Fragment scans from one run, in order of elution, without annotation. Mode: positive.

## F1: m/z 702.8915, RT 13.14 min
m/z 700.371 intensité 33 / m/z 567.916 intensité 25 / m/z 566.893 intensité 28 / m/z 540.894 intensité 26 / m/z 500.859 intensité 27 / m/z 498.903 intensité 39 / m/z 488.897 intensité 29 / m/z 430.912 intensité 143 / m/z 418.864 intensité 30 / m/z 385.142 intensité 25 / m/z 378.221 intensité 28 / m/z 374.877 intensité 26 / m/z 363.930 intensité 46 / m/z 362.927 intensité 376 / m/z 362.436 intensité 24 / m/z 361.164 intensité 30 / m/z 348.174 intensité 25 / m/z 295.096 intensité 24 / m/z 294.942 intensité 211 / m/z 276.941 intensité 25 / m/z 228.954 intensité 45 / m/z 227.954 intensité 85 / m/z 226.952 intensité 1000 / m/z 226.761 intensité 25 / m/z 203.105 intensité 27 / m/z 200.959 intensité 29 / m/z 158.964 intensité 110 / m/z 130.882 intensité 24

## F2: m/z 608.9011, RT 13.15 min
m/z 481.344 intensité 38 / m/z 446.904 intensité 30 / m/z 426.877 intensité 38 / m/z 393.293 intensité 33 / m/z 380.912 intensité 29 / m/z 375.093 intensité 29 / m/z 362.929 intensité 90 / m/z 354.823 intensité 31 / m/z 351.233 intensité 33 / m/z 345.247 intensité 30 / m/z 337.927 intensité 31 / m/z 336.928 intensité 81 / m/z 334.843 intensité 51 / m/z 327.138 intensité 38 / m/z 310.925 intensité 34 / m/z 273.142 intensité 31 / m/z 270.880 intensité 30 / m/z 249.156 intensité 34 / m/z 226.953 intensité 167 / m/z 201.957 intensité 117 / m/z 200.989 intensité 44 / m/z 200.953 intensité 1000 / m/z 174.956 intensité 29 / m/z 174.939 intensité 36 / m/z 160.968 intensité 37 / m/z 158.960 intensité 69 / m/z 155.171 intensité 31 / m/z 150.133 intensité 33

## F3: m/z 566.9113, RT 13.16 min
m/z 563.366 intensité 19 / m/z 523.297 intensité 36 / m/z 434.890 intensité 23 / m/z 432.855 intensité 27 / m/z 430.927 intensité 22 / m/z 430.832 intensité 21 / m/z 429.165 intensité 30 / m/z 419.274 intensité 21 / m/z 364.879 intensité 34 / m/z 360.902 intensité 22 / m/z 336.947 intensité 40 / m/z 335.257 intensité 23 / m/z 311.937 intensité 22 / m/z 298.920 intensité 25 / m/z 294.936 intensité 46 / m/z 293.171 intensité 28 / m/z 281.102 intensité 20 / m/z 235.144 intensité 30 / m/z 232.912 intensité 26 / m/z 228.947 intensité 27 / m/z 227.954 intensité 129 / m/z 226.951 intensité 1000 / m/z 221.105 intensité 25 / m/z 181.043 intensité 30 / m/z 160.970 intensité 22 / m/z 158.964 intensité 398 / m/z 134.025 intensité 20 / m/z 90.975 intensité 30

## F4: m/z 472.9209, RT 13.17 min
m/z 471.296 intensité 81 / m/z 471.262 intensité 95 / m/z 442.727 intensité 127 / m/z 427.851 intensité 102 / m/z 403.241 intensité 111 / m/z 381.098 intensité 113 / m/z 380.857 intensité 63 / m/z 368.167 intensité 84 / m/z 342.195 intensité 66 / m/z 340.063 intensité 97 / m/z 339.168 intensité 106 / m/z 330.881 intensité 68 / m/z 321.054 intensité 115 / m/z 311.137 intensité 104 / m/z 310.926 intensité 124 / m/z 294.126 intensité 95 / m/z 265.966 intensité 91 / m/z 264.867 intensité 93 / m/z 226.954 intensité 154 / m/z 222.145 intensité 93 / m/z 220.883 intensité 102 / m/z 200.950 intensité 1000 / m/z 174.952 intensité 186 / m/z 162.941 intensité 68 / m/z 158.966 intensité 276 / m/z 156.044 intensité 104 / m/z 132.965 intensité 156 / m/z 90.976 intensité 86

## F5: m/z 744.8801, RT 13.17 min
m/z 651.889 intensité 87 / m/z 472.902 intensité 200 / m/z 448.900 intensité 91 / m/z 447.911 intensité 125 / m/z 446.896 intensité 113 / m/z 445.827 intensité 93 / m/z 430.912 intensité 100 / m/z 406.912 intensité 91 / m/z 404.919 intensité 325 / m/z 385.028 intensité 95 / m/z 378.917 intensité 89 / m/z 364.936 intensité 91 / m/z 338.922 intensité 87 / m/z 337.939 intensité 115 / m/z 336.926 intensité 1000 / m/z 335.410 intensité 91 / m/z 333.907 intensité 104 / m/z 327.188 intensité 95 / m/z 270.971 intensité 104 / m/z 268.936 intensité 107 / m/z 262.898 intensité 85 / m/z 255.888 intensité 120 / m/z 226.952 intensité 387 / m/z 203.033 intensité 104 / m/z 200.951 intensité 796 / m/z 191.034 intensité 85 / m/z 158.962 intensité 218 / m/z 125.047 intensité 100

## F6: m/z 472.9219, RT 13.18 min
m/z 471.340 intensité 230 / m/z 439.226 intensité 203 / m/z 432.855 intensité 137 / m/z 403.885 intensité 223 / m/z 326.048 intensité 281 / m/z 318.794 intensité 199 / m/z 310.919 intensité 148 / m/z 308.912 intensité 258 / m/z 292.902 intensité 246 / m/z 288.900 intensité 191 / m/z 276.910 intensité 180 / m/z 262.931 intensité 164 / m/z 256.896 intensité 188 / m/z 242.928 intensité 219 / m/z 226.946 intensité 254 / m/z 224.903 intensité 180 / m/z 220.939 intensité 129 / m/z 200.953 intensité 1000 / m/z 198.931 intensité 191 / m/z 194.926 intensité 160 / m/z 184.981 intensité 191 / m/z 174.948 intensité 180 / m/z 174.938 intensité 227 / m/z 170.948 intensité 148 / m/z 158.969 intensité 203 / m/z 132.990 intensité 199 / m/z 132.965 intensité 211 / m/z 123.039 intensité 176

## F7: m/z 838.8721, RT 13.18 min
m/z 836.766 intensité 137 / m/z 825.841 intensité 123 / m/z 817.762 intensité 107 / m/z 814.414 intensité 105 / m/z 762.891 intensité 102 / m/z 725.798 intensité 98 / m/z 704.817 intensité 105 / m/z 666.811 intensité 146 / m/z 657.960 intensité 163 / m/z 582.890 intensité 144 / m/z 566.884 intensité 174 / m/z 558.883 intensité 105 / m/z 498.900 intensité 349 / m/z 446.900 intensité 114 / m/z 438.871 intensité 95 / m/z 432.924 intensité 102 / m/z 431.917 intensité 212 / m/z 430.913 intensité 740 / m/z 428.889 intensité 102 / m/z 418.875 intensité 133 / m/z 408.847 intensité 109 / m/z 378.910 intensité 112 / m/z 362.924 intensité 465 / m/z 300.978 intensité 98 / m/z 256.774 intensité 121 / m/z 238.909 intensité 128 / m/z 226.949 intensité 1000 / m/z 174.933 intensité 98

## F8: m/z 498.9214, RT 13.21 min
m/z 497.294 intensité 255 / m/z 487.334 intensité 191 / m/z 428.863 intensité 157 / m/z 416.211 intensité 166 / m/z 412.808 intensité 120 / m/z 375.847 intensité 145 / m/z 360.890 intensité 160 / m/z 357.259 intensité 166 / m/z 342.901 intensité 194 / m/z 327.090 intensité 163 / m/z 311.175 intensité 123 / m/z 306.903 intensité 151 / m/z 296.913 intensité 182 / m/z 295.153 intensité 129 / m/z 292.922 intensité 135 / m/z 289.918 intensité 129 / m/z 288.923 intensité 120 / m/z 268.891 intensité 114 / m/z 255.125 intensité 129 / m/z 236.926 intensité 166 / m/z 226.955 intensité 572 / m/z 223.095 intensité 172 / m/z 220.926 intensité 151 / m/z 218.861 intensité 126 / m/z 216.917 intensité 191 / m/z 199.912 intensité 182 / m/z 176.971 intensité 141 / m/z 158.965 intensité 1000

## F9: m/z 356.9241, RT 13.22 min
m/z 355.189 intensité 76 / m/z 338.336 intensité 118 / m/z 324.321 intensité 80 / m/z 312.897 intensité 96 / m/z 296.958 intensité 64 / m/z 296.889 intensité 91 / m/z 291.938 intensité 93 / m/z 289.901 intensité 167 / m/z 288.921 intensité 264 / m/z 272.086 intensité 87 / m/z 238.943 intensité 96 / m/z 222.177 intensité 47 / m/z 221.928 intensité 80 / m/z 221.833 intensité 42 / m/z 220.935 intensité 1000 / m/z 220.859 intensité 51 / m/z 218.979 intensité 120 / m/z 216.152 intensité 147 / m/z 210.935 intensité 98 / m/z 193.080 intensité 91 / m/z 173.958 intensité 67 / m/z 172.962 intensité 129 / m/z 158.963 intensité 111 / m/z 152.950 intensité 62 / m/z 90.973 intensité 122

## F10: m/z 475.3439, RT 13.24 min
m/z 473.319 intensité 671 / m/z 473.280 intensité 620 / m/z 473.245 intensité 569 / m/z 441.249 intensité 721 / m/z 432.832 intensité 671 / m/z 417.234 intensité 481 / m/z 412.855 intensité 506 / m/z 408.889 intensité 443 / m/z 406.872 intensité 582 / m/z 393.843 intensité 532 / m/z 374.158 intensité 456 / m/z 372.820 intensité 456 / m/z 369.148 intensité 456 / m/z 364.870 intensité 481 / m/z 353.188 intensité 709 / m/z 347.830 intensité 772 / m/z 310.908 intensité 620 / m/z 289.193 intensité 671 / m/z 273.110 intensité 456 / m/z 272.900 intensité 557 / m/z 226.942 intensité 430 / m/z 223.058 intensité 418 / m/z 204.957 intensité 1000 / m/z 201.953 intensité 468 / m/z 172.951 intensité 607 / m/z 158.962 intensité 620 / m/z 135.005 intensité 607 / m/z 114.895 intensité 633

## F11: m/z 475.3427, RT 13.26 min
m/z 473.313 intensité 405 / m/z 473.248 intensité 333 / m/z 459.243 intensité 524 / m/z 426.855 intensité 536 / m/z 426.806 intensité 715 / m/z 411.172 intensité 405 / m/z 402.167 intensité 524 / m/z 395.830 intensité 667 / m/z 375.848 intensité 702 / m/z 370.868 intensité 369 / m/z 360.876 intensité 393 / m/z 332.893 intensité 488 / m/z 328.875 intensité 726 / m/z 323.877 intensité 464 / m/z 318.883 intensité 322 / m/z 317.137 intensité 286 / m/z 305.170 intensité 417 / m/z 302.842 intensité 441 / m/z 296.897 intensité 488 / m/z 276.927 intensité 464 / m/z 254.883 intensité 298 / m/z 242.925 intensité 643 / m/z 220.928 intensité 715 / m/z 214.920 intensité 1000 / m/z 200.945 intensité 655 / m/z 194.940 intensité 417 / m/z 140.922 intensité 512 / m/z 123.037 intensité 726

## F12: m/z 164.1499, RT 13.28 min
m/z 162.099 intensité 136 / m/z 149.119 intensité 338 / m/z 148.116 intensité 118 / m/z 136.111 intensité 204 / m/z 135.102 intensité 1000 / m/z 134.941 intensité 115 / m/z 134.124 intensité 68 / m/z 134.097 intensité 686 / m/z 133.084 intensité 144 / m/z 126.969 intensité 262 / m/z 121.096 intensité 196 / m/z 120.081 intensité 249 / m/z 117.988 intensité 134 / m/z 108.078 intensité 162 / m/z 102.072 intensité 68 / m/z 100.955 intensité 188

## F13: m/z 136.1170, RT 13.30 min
m/z 134.097 intensité 208 / m/z 124.077 intensité 93 / m/z 122.140 intensité 42 / m/z 122.092 intensité 44 / m/z 122.021 intensité 88 / m/z 121.088 intensité 1000 / m/z 120.080 intensité 278 / m/z 118.072 intensité 97 / m/z 116.929 intensité 84 / m/z 107.080 intensité 108 / m/z 106.063 intensité 144 / m/z 94.064 intensité 110

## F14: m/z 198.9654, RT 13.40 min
m/z 198.962 intensité 196 / m/z 197.108 intensité 144 / m/z 194.996 intensité 160 / m/z 183.118 intensité 147 / m/z 181.986 intensité 169 / m/z 176.979 intensité 426 / m/z 174.982 intensité 160 / m/z 158.966 intensité 1000 / m/z 156.969 intensité 215 / m/z 153.938 intensité 147 / m/z 152.952 intensité 187 / m/z 150.059 intensité 178 / m/z 140.961 intensité 298 / m/z 139.948 intensité 160 / m/z 135.941 intensité 144 / m/z 134.938 intensité 141 / m/z 133.946 intensité 156 / m/z 128.947 intensité 325 / m/z 125.959 intensité 175 / m/z 117.934 intensité 251 / m/z 115.978 intensité 325 / m/z 114.969 intensité 215 / m/z 108.044 intensité 163 / m/z 107.089 intensité 181 / m/z 101.948 intensité 156 / m/z 98.940 intensité 163 / m/z 96.962 intensité 166 / m/z 93.073 intensité 184

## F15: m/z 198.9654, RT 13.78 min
m/z 194.996 intensité 437 / m/z 178.979 intensité 209 / m/z 176.977 intensité 1000 / m/z 175.972 intensité 162 / m/z 174.977 intensité 563 / m/z 158.969 intensité 692 / m/z 158.927 intensité 136 / m/z 157.966 intensité 176 / m/z 156.961 intensité 546 / m/z 156.933 intensité 199 / m/z 150.951 intensité 172 / m/z 141.954 intensité 189 / m/z 141.073 intensité 109 / m/z 140.958 intensité 480 / m/z 139.948 intensité 139 / m/z 138.954 intensité 566 / m/z 136.939 intensité 119 / m/z 134.939 intensité 126 / m/z 130.964 intensité 209 / m/z 122.948 intensité 215 / m/z 120.949 intensité 371 / m/z 117.934 intensité 308 / m/z 115.960 intensité 205 / m/z 114.970 intensité 172 / m/z 101.946 intensité 179 / m/z 101.079 intensité 192 / m/z 96.939 intensité 205 / m/z 76.945 intensité 152

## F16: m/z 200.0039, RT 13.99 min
m/z 182.107 intensité 135 / m/z 178.978 intensité 176 / m/z 177.976 intensité 165 / m/z 176.980 intensité 576 / m/z 174.974 intensité 678 / m/z 168.966 intensité 157 / m/z 159.972 intensité 151 / m/z 158.968 intensité 1000 / m/z 157.958 intensité 176 / m/z 156.966 intensité 162 / m/z 154.913 intensité 149 / m/z 152.953 intensité 149 / m/z 150.954 intensité 160 / m/z 142.956 intensité 162 / m/z 141.955 intensité 311 / m/z 140.959 intensité 394 / m/z 138.950 intensité 672 / m/z 137.970 intensité 193 / m/z 129.950 intensité 151 / m/z 122.947 intensité 601 / m/z 116.977 intensité 171 / m/z 115.980 intensité 138 / m/z 114.938 intensité 154 / m/z 113.961 intensité 143 / m/z 108.958 intensité 138 / m/z 101.949 intensité 298 / m/z 97.989 intensité 165 / m/z 96.960 intensité 160

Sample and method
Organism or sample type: Acropora yongei
Acquired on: maXis
Study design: Acropora yongei corals were examined for changes in platelet-activating factor (PAF) and related lipids under tissue growth, shading versus higher UV light, and competitive interactions.
Material: coral tissue extract
Method: C18 UPLC, positive ESI, maXis Q-TOF
Extract: 70% methanol
Title: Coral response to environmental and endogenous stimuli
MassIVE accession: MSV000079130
